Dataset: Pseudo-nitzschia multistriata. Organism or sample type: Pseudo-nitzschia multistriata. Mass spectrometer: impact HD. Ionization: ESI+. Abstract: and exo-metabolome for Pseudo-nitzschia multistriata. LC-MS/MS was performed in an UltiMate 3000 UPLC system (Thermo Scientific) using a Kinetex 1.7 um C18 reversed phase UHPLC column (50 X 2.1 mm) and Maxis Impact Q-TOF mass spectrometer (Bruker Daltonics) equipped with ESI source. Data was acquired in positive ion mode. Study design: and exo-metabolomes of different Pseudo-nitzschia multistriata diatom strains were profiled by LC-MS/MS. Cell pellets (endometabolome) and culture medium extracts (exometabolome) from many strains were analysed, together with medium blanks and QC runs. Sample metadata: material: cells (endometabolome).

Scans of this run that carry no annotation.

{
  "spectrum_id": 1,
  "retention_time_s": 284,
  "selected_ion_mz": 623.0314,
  "mz": [245.9129,289.9258,311.9347,331.9396,351.9462,353.9462,371.9549,391.9618,393.9604,411.9723,413.9696,415.9654,455.9806,457.9774,475.9898,477.9814,478.9763,540.0023,541.0055,558.0144,559.0189,621.4179,623.0327],
  "intensity": [35,67,41,85,89,37,34,61,148,43,108,110,191,83,197,370,47,891,88,268,55,62,999]
}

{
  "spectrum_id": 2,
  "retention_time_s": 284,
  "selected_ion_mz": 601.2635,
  "mz": [109.0580,123.0020,124.0489,125.0522,137.0617,149.0591,151.0811,163.0434,166.0671,177.0621,177.0940,179.0810,181.0574,195.0732,211.0585,223.0719,237.0883,238.0867,270.9657,288.9782,312.1309,329.1421,345.0068,579.9362,598.3129,598.3913,599.2480,601.2634],
  "intensity": [12,12,58,17,20,12,13,12,11,13,13,12,11,26,11,14,13,11,76,41,11,15,57,13,16,12,47,999]
}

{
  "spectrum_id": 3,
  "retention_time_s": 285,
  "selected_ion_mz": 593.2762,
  "mz": [145.0643,155.0741,173.1002,181.0559,197.0520,282.2631,307.1350,309.3103,310.2946,311.2964,327.3216,328.3296,447.2134,457.3979,458.4044,460.2170,461.2266,505.2190,533.2548,534.2580,535.2526,566.9149,590.4410,591.2653,591.3981,591.4376,591.4855,593.2739],
  "intensity": [28,26,23,27,25,28,37,107,595,146,142,45,23,63,25,34,28,30,281,58,37,40,42,38,25,29,59,999]
}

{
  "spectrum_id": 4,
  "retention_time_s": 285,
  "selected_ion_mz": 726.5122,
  "mz": [86.0497,93.0266,104.0667,123.0429,124.9633,184.0452,185.0494,233.1690,299.2398,311.1287,495.2630,496.2670,550.4998,551.3228,552.3297,553.3359,583.4716,584.4762,607.3914,608.3924,663.4588,664.4536,665.4556,685.4379,686.4380,723.4963,724.5017,726.5084],
  "intensity": [21,16,15,14,15,999,80,18,44,15,56,36,17,47,55,18,106,56,27,61,24,28,14,137,71,20,16,32]
}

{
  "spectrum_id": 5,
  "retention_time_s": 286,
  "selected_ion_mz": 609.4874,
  "mz": [109.0612,119.0480,135.0455,137.0607,145.0682,147.0458,151.0790,157.0690,159.0858,161.0648,171.0866,179.0784,185.1043,187.0839,187.1207,225.1066,305.2707,311.2421,357.3017,383.3213,411.3552,412.3579,439.3476,547.2714,548.2735,591.4792,592.4808,607.2927],
  "intensity": [999,133,159,130,133,106,98,215,107,151,104,154,102,186,99,104,136,146,115,259,428,130,186,246,133,231,112,929]
}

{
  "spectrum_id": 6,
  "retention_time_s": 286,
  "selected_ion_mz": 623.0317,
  "mz": [125.9541,269.9198,289.9260,290.9104,309.9359,331.9401,336.3094,351.9468,373.9539,393.9608,395.9587,411.9740,413.9688,415.9644,455.9798,457.9779,475.9908,477.9845,478.9705,540.0035,541.0049,558.0146,559.0178,621.4105,623.0319],
  "intensity": [34,42,62,35,37,94,42,58,37,231,44,35,108,113,197,51,196,306,41,815,92,332,39,36,999]
}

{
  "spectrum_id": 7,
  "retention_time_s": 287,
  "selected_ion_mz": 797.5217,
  "mz": [81.0234,86.0539,97.0207,102.0905,123.0053,123.0800,132.1032,146.9500,181.0938,184.0454,185.0454,209.0499,224.0769,237.0934,237.2058,255.0986,311.2457,359.2471,398.1772,457.2367,495.2868,496.2938,543.2899,544.2860,615.4382,794.4369,795.4745,797.5225],
  "intensity": [13,13,23,12,19,12,33,13,19,442,13,13,18,12,17,16,25,22,15,14,210,60,68,29,20,12,16,999]
}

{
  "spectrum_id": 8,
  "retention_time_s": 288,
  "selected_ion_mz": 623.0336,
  "mz": [245.9176,287.9308,289.9257,331.9387,351.9452,353.9439,393.9588,413.9682,415.9637,416.9518,455.9823,457.9769,475.9870,477.9816,478.9869,540.0035,541.0058,558.0138,621.4156,623.0323],
  "intensity": [41,50,61,98,65,43,209,119,119,42,185,61,206,358,47,954,95,352,64,999]
}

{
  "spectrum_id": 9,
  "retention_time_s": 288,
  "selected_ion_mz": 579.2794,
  "mz": [109.0633,115.0342,123.0034,124.0473,147.0849,151.0790,157.0695,197.0528,212.9578,221.0932,230.9697,248.9827,283.0991,293.1203,314.2592,320.2083,323.1301,341.0392,353.2544,354.2581,355.2585,475.2880,481.3062,576.4214,577.2593,577.3003,577.3898,579.2734],
  "intensity": [64,43,51,54,72,42,37,37,45,41,71,124,64,51,44,43,54,61,999,139,68,38,78,41,41,45,147,117]
}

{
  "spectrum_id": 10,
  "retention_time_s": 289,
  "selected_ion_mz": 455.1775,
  "mz": [100.0084,121.0257,123.0023,123.0417,123.0792,124.0493,125.0589,127.0871,152.9255,167.0751,175.0774,179.0692,181.0953,195.0748,237.0901,324.1589,371.1554,453.2362,453.3484,455.1770],
  "intensity": [27,30,68,31,35,67,32,30,92,30,33,27,29,33,32,27,29,27,30,999]
}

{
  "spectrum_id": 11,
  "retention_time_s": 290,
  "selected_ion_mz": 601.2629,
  "mz": [95.0433,115.0355,121.0630,123.0432,123.0836,124.0496,125.0554,135.0481,137.0244,165.0947,166.0644,181.0580,181.1328,183.0686,198.9385,228.9531,270.9691,272.9677,288.9788,292.2853,345.0115,579.9246,580.9297,598.3054,599.2439,599.3003,599.4692,601.2632],
  "intensity": [14,7,8,7,8,28,8,8,9,7,9,13,7,7,26,9,66,9,18,7,37,15,8,8,29,7,7,999]
}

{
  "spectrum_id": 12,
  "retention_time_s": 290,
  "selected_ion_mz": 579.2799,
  "mz": [95.0418,109.0250,119.0435,121.0630,123.0394,147.0832,148.9886,166.0606,181.0562,191.0841,194.9789,230.9719,237.0856,248.9831,249.9872,307.1401,311.1281,311.2570,320.2104,341.0406,353.2541,354.2586,355.2567,561.2693,576.2792,577.2668,577.4084,579.2733],
  "intensity": [51,80,38,44,67,41,84,53,76,45,39,47,40,79,40,54,41,47,108,157,999,353,69,61,40,54,66,146]
}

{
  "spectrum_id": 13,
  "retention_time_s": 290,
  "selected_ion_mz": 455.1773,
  "mz": [123.0056,123.0448,124.0502,129.0636,135.0433,151.1164,152.9258,179.0368,235.0676,251.1053,265.1206,267.1015,307.1373,323.1268,414.2285,439.3808,453.2077,455.1778],
  "intensity": [34,69,78,47,33,42,103,30,36,51,36,29,28,29,29,32,31,999]
}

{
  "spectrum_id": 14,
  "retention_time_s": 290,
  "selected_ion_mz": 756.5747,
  "mz": [104.0669,119.0497,123.0037,124.9629,144.0681,184.0450,185.0489,186.0494,193.0612,194.9780,197.0496,236.1266,237.1325,285.2273,454.3462,455.3529,472.3571,473.3595,474.3677,502.3510,503.3479,520.3585,521.3644,522.3629,522.4402,523.4617,753.5197,756.5805],
  "intensity": [16,11,12,11,32,616,43,12,10,11,14,127,14,11,61,17,404,94,20,50,14,173,81,13,12,11,20,999]
}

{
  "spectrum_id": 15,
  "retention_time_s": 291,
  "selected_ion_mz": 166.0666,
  "mz": [83.0142,107.0223,110.0206,124.0493,125.0523,148.0509],
  "intensity": [229,79,45,999,103,132]
}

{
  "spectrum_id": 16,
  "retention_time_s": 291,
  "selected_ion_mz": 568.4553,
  "mz": [69.0210,75.9920,81.0243,83.0403,93.0277,95.0410,97.0587,107.0443,109.0606,111.0405,111.0765,121.0632,123.0799,135.0819,136.0849,137.0963,149.0988,163.1172,219.1863,220.1918,237.2000,238.2016,266.2274,282.2583,310.2957,312.2381,313.2413,330.2507],
  "intensity": [44,278,61,86,52,60,103,55,68,44,104,266,86,216,64,59,132,61,420,61,391,82,125,103,44,999,201,65]
}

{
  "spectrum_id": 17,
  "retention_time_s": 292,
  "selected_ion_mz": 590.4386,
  "mz": [123.0035,123.0430,279.1789,309.3133,310.2952,311.2993,327.3194,334.2214,335.2237,352.2311,457.3987,460.2200,483.2096,484.2191,503.2499,511.2058,512.2073,513.2202,527.2017,533.2513,533.4150,534.2565,544.2411,565.9107,587.2258,587.5460,588.2325,590.4380],
  "intensity": [10,9,16,19,94,11,30,432,70,12,21,18,17,13,9,14,11,11,14,59,9,25,11,15,51,14,32,999]
}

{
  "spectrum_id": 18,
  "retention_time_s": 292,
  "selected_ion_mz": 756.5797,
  "mz": [95.0423,113.0213,121.0620,144.0692,184.0451,185.0469,186.0502,195.0719,200.1016,236.1275,237.1292,399.1897,454.3479,455.3466,458.3597,472.3574,473.3626,474.3653,502.3498,503.3538,520.3620,521.3624,522.3664,585.4629,753.3901,753.4938,753.5366,756.5814],
  "intensity": [8,7,6,17,351,26,10,9,6,157,24,5,75,22,7,390,109,17,45,27,168,66,14,5,6,7,6,999]
}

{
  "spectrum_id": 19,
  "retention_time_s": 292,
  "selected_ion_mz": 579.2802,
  "mz": [109.0295,109.0594,121.0650,123.0425,124.0459,139.0371,157.0683,212.9600,221.0855,223.0698,230.9684,248.9799,295.1339,307.1380,320.2057,323.1320,335.1814,341.0382,353.2545,354.2571,395.2734,421.3137,479.2909,481.3066,576.4116,577.3465,577.4026,579.2814],
  "intensity": [40,52,69,62,41,48,54,50,39,47,144,126,55,54,60,54,41,40,999,309,63,41,66,80,66,66,150,129]
}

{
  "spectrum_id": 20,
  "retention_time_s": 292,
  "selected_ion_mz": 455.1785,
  "mz": [97.0611,109.0281,109.0623,123.0015,123.0431,137.0231,137.0658,152.9258,155.0374,155.0755,175.0455,179.0389,179.0765,207.0781,209.0545,237.0898,251.1061,265.1214,365.1893,455.1783],
  "intensity": [30,35,33,43,41,48,58,60,33,37,47,30,35,37,34,47,38,31,35,999]
}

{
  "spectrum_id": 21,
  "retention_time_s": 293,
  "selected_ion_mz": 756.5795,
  "mz": [124.9614,135.0817,144.0676,162.0815,179.0795,184.0447,185.0504,195.0734,236.1267,237.1282,311.2409,454.3455,455.1652,455.3470,456.3554,458.3517,472.3574,473.3609,474.3656,502.3497,503.3495,520.3585,521.3659,522.3655,523.4664,753.5185,754.5223,756.5811],
  "intensity": [6,9,28,20,6,389,49,6,207,18,6,66,5,13,6,6,489,127,31,61,18,196,82,13,9,13,6,999]
}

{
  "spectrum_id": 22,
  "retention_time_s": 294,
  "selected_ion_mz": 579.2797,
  "mz": [97.0222,121.0646,123.0798,133.0636,148.9884,149.0622,159.0883,171.0887,181.0563,183.0880,195.0700,197.1053,215.1253,221.1310,221.1695,227.1528,230.9713,248.9837,261.1350,341.0375,353.2538,354.2589,363.1588,395.2675,445.2854,497.8889,577.3918,579.2797],
  "intensity": [36,68,46,48,72,37,48,40,35,36,43,39,54,36,36,38,69,64,45,45,999,170,35,37,55,43,110,113]
}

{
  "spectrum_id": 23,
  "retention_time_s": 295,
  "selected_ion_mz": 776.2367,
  "mz": [149.0118,167.0247,223.0399,224.0411,225.0201,281.0330,284.9917,285.9918,297.0666,299.0454,300.0463,301.0430,303.0042,341.0042,355.0576,356.0587,357.0560,359.0164,360.0173,361.0149,371.0901,372.0905,373.0728,415.0281,429.0815,430.0808,431.0785,445.1131],
  "intensity": [47,118,330,62,141,62,256,66,96,583,148,84,46,49,999,315,195,440,155,89,297,89,102,48,229,95,53,71]
}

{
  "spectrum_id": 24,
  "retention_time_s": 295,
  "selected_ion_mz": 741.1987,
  "mz": [72.9988,91.0140,147.0324,149.0118,167.0249,168.0257,194.9763,221.0611,225.0199,239.0728,240.0745,281.0328,284.9918,299.0454,300.0460,301.0436,341.0048,344.9636,345.9640,355.0565,356.0585,359.0163,360.0166,361.0143,415.0275,416.0293,417.0249,429.0828],
  "intensity": [59,56,48,162,412,55,50,42,197,318,64,108,101,999,234,144,58,163,50,154,51,523,164,99,215,83,45,75]
}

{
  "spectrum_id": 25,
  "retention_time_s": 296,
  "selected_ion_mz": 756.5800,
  "mz": [86.0530,124.9630,144.0667,184.0455,185.0484,223.0388,223.0708,225.0147,235.1105,236.1257,237.1272,239.0717,284.9915,299.0452,355.0542,356.0542,359.0134,371.0958,454.3494,472.3589,473.3645,474.3597,502.3461,520.3600,521.3655,521.4628,523.4625,756.5814],
  "intensity": [25,20,23,770,68,39,18,34,18,157,34,18,30,54,18,20,38,17,86,476,166,20,75,166,79,18,20,999]
}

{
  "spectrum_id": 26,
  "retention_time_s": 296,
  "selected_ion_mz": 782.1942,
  "mz": [167.0238,184.0453,223.0410,224.0419,225.0236,226.0213,284.9932,285.9926,286.9895,299.0455,300.0466,301.0444,302.0446,355.0570,356.0585,357.0564,358.0567,359.0173,359.0481,360.0157,361.0144,362.0159,372.0869,373.0878,374.0886,431.0814,432.0801,782.1935],
  "intensity": [114,429,97,82,90,72,163,82,100,204,188,236,112,279,326,497,290,161,104,151,211,167,111,176,116,94,81,999]
}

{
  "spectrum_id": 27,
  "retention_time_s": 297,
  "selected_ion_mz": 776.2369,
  "mz": [72.9986,91.0139,167.0244,184.0456,223.0384,224.0398,225.0212,284.9913,285.9926,297.0649,299.0447,300.0437,301.0416,303.0033,355.0585,356.0583,357.0558,359.0161,360.0166,361.0138,371.0881,372.0918,373.0748,415.0305,429.0797,430.0818,773.5273,774.5204],
  "intensity": [58,91,141,358,335,59,90,190,86,84,663,158,94,75,999,356,209,427,106,86,191,86,101,79,179,87,58,64]
}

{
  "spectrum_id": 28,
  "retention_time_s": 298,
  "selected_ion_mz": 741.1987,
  "mz": [137.0958,149.0114,167.0256,168.0222,176.9607,184.0456,194.9762,195.9845,225.0188,239.0735,281.0331,299.0442,300.0453,301.0431,341.0038,344.9649,355.0591,359.0155,360.0150,361.0174,415.0287,431.2082,495.2610,547.4728,549.4833,550.4851,569.4537,739.4487],
  "intensity": [58,64,292,58,74,365,999,62,215,247,86,727,300,71,64,150,71,404,114,106,149,69,83,112,293,99,102,83]
}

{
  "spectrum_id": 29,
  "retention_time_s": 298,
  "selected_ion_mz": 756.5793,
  "mz": [123.0042,162.0792,177.0635,184.0451,185.0477,186.0473,211.1832,236.1269,237.1267,309.1183,313.1472,341.1401,359.2080,413.1709,425.2041,451.1832,454.3486,455.3572,472.3577,473.3613,474.3687,502.3420,503.3501,520.3599,521.3636,521.4495,753.5352,756.5798],
  "intensity": [22,25,19,916,72,32,21,255,49,21,20,21,20,22,25,21,79,21,540,172,27,30,23,192,56,20,35,999]
}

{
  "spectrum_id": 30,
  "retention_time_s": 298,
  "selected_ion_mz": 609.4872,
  "mz": [97.0232,105.0302,109.0602,123.0042,124.0495,133.0646,135.0457,137.0230,157.0651,159.0840,161.0642,173.0305,179.0755,195.0719,221.1292,237.0865,326.2940,345.3043,411.3553,439.3535,547.2686,548.2698,573.4651,591.4759,592.4786,607.2925,607.3813,607.4753],
  "intensity": [78,67,177,75,91,157,143,72,51,71,84,147,58,66,79,53,50,56,91,72,326,229,69,271,252,999,55,156]
}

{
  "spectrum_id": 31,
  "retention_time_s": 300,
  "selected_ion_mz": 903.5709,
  "mz": [184.0406,197.0513,223.0682,503.2375,504.2391,521.2509,523.2547,537.2480,538.2558,539.2518,565.2435,566.2498,567.2546,568.2246,581.2729,606.2548,607.2540,608.2563,609.2679,624.2562,625.2651,626.2684,627.2417,628.2569,885.5617,886.5518,887.5582,903.5712],
  "intensity": [34,34,34,147,55,90,35,203,466,97,261,196,52,34,100,48,339,127,32,92,999,511,175,37,286,134,69,944]
}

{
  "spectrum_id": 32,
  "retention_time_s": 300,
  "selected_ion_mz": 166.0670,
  "mz": [83.0143,95.0413,106.0239,107.0295,124.0488,125.0509,148.0527,152.0289],
  "intensity": [166,37,33,38,999,100,62,37]
}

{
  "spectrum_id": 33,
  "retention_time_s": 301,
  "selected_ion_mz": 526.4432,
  "mz": [75.9920,81.0238,83.0395,93.0256,95.0420,97.0222,97.0595,107.0441,109.0612,111.0765,121.0637,123.0794,124.0485,135.0810,137.0969,149.0983,163.1183,198.9486,205.1699,223.1822,224.1841,252.2137,298.2220,299.2237,312.2387,316.2357,435.1796,523.6055],
  "intensity": [308,72,200,57,95,57,66,103,203,81,215,234,50,377,67,338,86,109,246,390,82,102,999,202,163,237,69,57]
}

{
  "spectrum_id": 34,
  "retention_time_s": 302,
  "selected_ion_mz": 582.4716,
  "mz": [75.9909,81.0242,93.0248,95.0420,97.0588,107.0452,109.0615,111.0413,111.0778,121.0640,123.0069,123.0798,135.0810,149.0987,151.1146,163.1170,193.0580,233.2035,251.2144,252.2192,280.2489,285.1074,326.2545,327.2575,344.2687,353.2550,558.0132,579.9279],
  "intensity": [218,61,48,136,108,146,153,46,70,152,53,55,191,74,60,105,52,204,124,79,108,69,999,244,67,95,48,57]
}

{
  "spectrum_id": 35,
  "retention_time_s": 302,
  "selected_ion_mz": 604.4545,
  "mz": [122.0654,137.0203,166.0618,197.0476,237.0925,247.1448,268.1013,270.9681,279.1024,279.1880,325.1465,335.2044,348.2383,349.2410,367.2522,422.2512,462.2355,547.2709,548.2700,579.9257,601.2661,601.3785,601.4500,601.4811,601.5189,602.2650,602.4720,604.4552],
  "intensity": [17,20,16,20,24,14,14,21,16,14,17,14,345,61,15,19,15,65,19,35,219,16,17,20,16,155,13,999]
}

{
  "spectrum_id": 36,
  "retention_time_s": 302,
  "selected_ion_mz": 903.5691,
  "mz": [503.2372,504.2405,520.2492,521.2524,522.2632,537.2462,538.2528,539.2542,540.2559,565.2432,566.2480,567.2122,567.2506,581.2742,582.2737,606.2440,607.2557,608.2532,624.2573,625.2658,626.2693,627.2695,799.5579,800.5545,885.5592,886.5632,887.5716,903.5684],
  "intensity": [120,54,22,77,23,140,394,132,32,352,181,25,27,137,33,35,202,71,71,999,347,93,36,23,175,137,74,801]
}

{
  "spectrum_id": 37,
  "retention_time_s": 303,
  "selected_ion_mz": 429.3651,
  "mz": [107.0459,121.0611,135.0814,137.0615,139.0398,149.0627,163.0800,164.0835,165.0598,166.0642,173.0639,173.1056,175.0842,177.0616,177.0991,179.0778,186.0778,187.0830,189.0986,191.0781,192.0829,203.0813,205.0968,206.1005,215.1178,219.1174,233.1312,429.3681],
  "intensity": [38,41,35,47,48,143,173,52,999,128,38,56,91,231,52,34,30,55,29,142,32,32,195,53,35,70,77,81]
}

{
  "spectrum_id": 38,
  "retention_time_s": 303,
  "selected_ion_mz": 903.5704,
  "mz": [503.2388,504.2417,521.2485,537.2501,538.2526,539.2559,548.2275,565.2422,566.2460,567.2220,581.2736,582.2690,606.2415,607.2543,608.2585,609.2572,624.2593,625.2658,626.2700,627.2704,628.2707,799.5596,885.5617,886.5624,887.5609,900.5022,901.5026,903.5699],
  "intensity": [104,72,77,196,368,124,25,303,150,33,148,21,33,170,71,21,80,999,448,116,26,32,234,158,51,40,29,801]
}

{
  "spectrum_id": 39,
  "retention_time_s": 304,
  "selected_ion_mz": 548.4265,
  "mz": [85.0568,95.0410,109.0601,115.0357,121.0624,123.0029,135.0826,137.0984,161.0983,193.0571,195.0738,197.0506,205.1298,219.1877,237.2010,265.1199,277.0809,291.1070,307.0938,313.2554,320.2021,323.1311,375.1604,447.3302,545.3423,545.4147,546.4095,548.4261],
  "intensity": [26,24,28,26,44,37,24,36,33,41,36,39,39,34,31,37,27,29,28,25,76,25,31,24,29,41,42,999]
}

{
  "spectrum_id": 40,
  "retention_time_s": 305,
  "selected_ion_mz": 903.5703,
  "mz": [503.2395,504.2447,520.2444,521.2501,522.2590,537.2487,538.2544,539.2562,540.2559,565.2429,566.2436,567.2477,581.2747,582.2792,606.2466,607.2532,608.2542,624.2604,625.2668,626.2688,627.2727,799.5593,800.5553,885.5605,886.5620,887.5650,900.5040,903.5695],
  "intensity": [136,55,23,76,32,207,408,131,27,404,163,33,132,54,48,200,70,78,999,418,110,29,24,251,144,63,24,756]
}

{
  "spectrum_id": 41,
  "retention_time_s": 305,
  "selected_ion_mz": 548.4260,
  "mz": [95.0447,105.0321,107.0453,121.0644,124.0508,135.0801,159.0869,177.0575,179.0406,181.0560,193.0574,237.1969,249.0578,298.3285,323.1328,334.2177,338.2261,375.1657,376.1653,489.3113,491.4026,494.0071,545.2650,545.4095,546.2825,546.3441,546.3915,548.4267],
  "intensity": [29,36,39,51,35,24,40,26,26,32,37,42,29,24,35,32,33,46,27,32,32,25,24,49,32,28,37,999]
}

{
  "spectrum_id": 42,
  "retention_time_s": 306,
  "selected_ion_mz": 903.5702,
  "mz": [494.2652,503.2396,504.2428,520.2456,521.2492,522.2554,537.2461,538.2531,539.2589,540.2613,565.2422,566.2471,567.2483,581.2741,582.2770,606.2468,607.2540,608.2570,624.2570,625.2652,626.2685,627.2693,799.5582,800.5603,885.5589,886.5638,887.5684,903.5690],
  "intensity": [17,134,53,17,73,29,205,391,133,34,367,175,42,111,54,52,201,82,97,999,369,93,41,24,230,150,46,734]
}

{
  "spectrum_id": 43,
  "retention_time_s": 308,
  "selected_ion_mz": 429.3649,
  "mz": [109.0606,137.0231,137.0605,139.0406,149.0629,151.0422,163.0428,163.0810,164.0844,165.0605,166.0641,167.0403,175.0821,177.0621,177.0963,178.0648,187.0843,189.0988,191.0803,201.1015,205.0962,215.1185,219.1142,233.1324,247.1470,261.1649,289.2003,429.3649],
  "intensity": [37,26,38,41,141,37,27,203,25,999,84,49,64,196,33,26,46,29,157,39,181,24,99,51,29,26,32,126]
}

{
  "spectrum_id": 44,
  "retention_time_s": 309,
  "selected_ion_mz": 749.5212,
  "mz": [86.0526,88.0668,90.9953,123.0798,127.0006,183.0250,184.0454,185.0133,211.0663,237.2025,243.0641,311.1272,311.2405,312.2458,313.2513,460.3612,461.3582,473.3061,495.2888,496.2913,497.2933,547.4586,548.4731,549.4818,565.4202,746.5980,747.5995,749.5214],
  "intensity": [5,8,6,5,6,5,182,6,5,5,10,8,29,25,11,9,10,11,264,51,14,5,6,5,9,16,8,999]
}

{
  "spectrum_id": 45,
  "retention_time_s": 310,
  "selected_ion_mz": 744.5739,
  "mz": [123.0065,144.0672,184.0456,191.0341,194.9765,195.9818,207.1092,236.1276,295.1366,311.2433,431.2076,442.3496,460.3583,461.3594,487.2371,495.2808,520.3563,521.3581,547.4683,548.4669,549.4861,550.4911,569.4559,571.4625,603.5315,604.5507,741.4725,744.5811],
  "intensity": [32,51,148,32,919,55,35,188,38,148,50,61,393,126,36,122,196,62,123,58,173,42,30,47,83,57,42,999]
}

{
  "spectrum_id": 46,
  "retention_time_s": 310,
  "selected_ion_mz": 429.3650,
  "mz": [95.0421,107.0448,109.0607,121.0632,135.0454,137.0617,139.0408,149.0631,159.0849,163.0806,165.0601,166.0641,173.0665,175.0832,177.0614,177.0951,178.0679,189.1008,191.0793,191.1169,201.1004,203.0802,205.0956,219.1140,233.1313,247.1474,275.1834,429.3647],
  "intensity": [25,29,33,32,54,54,45,120,38,171,999,103,27,57,173,26,26,31,182,39,36,32,150,89,54,45,31,105]
}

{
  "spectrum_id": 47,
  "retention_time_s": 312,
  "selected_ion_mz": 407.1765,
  "mz": [99.0033,123.0022,124.0480,137.0586,152.9293,179.0768,223.0726,235.1111,239.1036,261.1287,263.1429,347.1726,349.1415,349.1879,350.1686,351.1667,405.1794,405.2062,407.1756],
  "intensity": [43,32,51,23,47,32,34,26,26,24,32,25,23,26,22,36,26,31,999]
}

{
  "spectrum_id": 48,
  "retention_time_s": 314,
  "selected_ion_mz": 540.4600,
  "mz": [75.9921,83.0415,95.0433,97.0239,107.0448,109.0607,111.0410,121.0628,123.0782,124.0486,135.0808,137.0972,149.0999,150.1018,195.0728,205.1705,209.0545,223.1834,224.1814,237.0884,252.2078,282.2608,298.2201,299.2260,299.2870,312.2404,316.2342,497.2709],
  "intensity": [150,97,79,62,98,155,74,128,82,68,305,64,270,53,65,255,84,277,47,116,74,120,999,266,57,61,244,133]
}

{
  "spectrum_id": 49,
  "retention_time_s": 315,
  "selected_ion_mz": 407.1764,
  "mz": [124.0490,135.0812,139.0765,179.0394,195.0708,211.0723,221.0892,237.0921,277.1219,321.1462,347.1625,349.1503,351.1647,389.2715,405.2106,405.2543,407.1754],
  "intensity": [57,61,55,82,52,49,58,51,60,61,61,67,62,58,130,59,999]
}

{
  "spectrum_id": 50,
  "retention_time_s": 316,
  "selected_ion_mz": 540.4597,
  "mz": [75.9921,81.0236,83.0395,95.0418,97.0585,107.0446,109.0619,111.0766,121.0631,123.0797,125.0579,135.0814,137.0965,149.0990,163.1179,205.1694,206.1734,219.1867,223.1823,224.1853,252.2117,298.2212,299.2246,300.2258,312.2389,316.2339,317.2373,497.2747],
  "intensity": [256,47,101,92,140,67,111,48,175,147,47,254,64,319,73,327,62,49,373,54,123,999,208,44,180,218,63,50]
}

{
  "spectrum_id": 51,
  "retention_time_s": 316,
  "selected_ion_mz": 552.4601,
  "mz": [75.9919,93.0249,97.0229,98.0196,107.0432,109.0598,111.0773,121.0628,123.0051,135.0808,136.0845,137.0977,149.1009,205.1715,219.1870,220.1884,237.0885,237.2003,238.2020,266.2274,295.1343,312.2371,313.2420,330.2492,363.1623,473.3382,549.4969,550.6277],
  "intensity": [93,47,54,49,56,87,62,145,41,284,51,68,112,45,358,130,57,536,45,80,42,999,153,191,103,60,48,456]
}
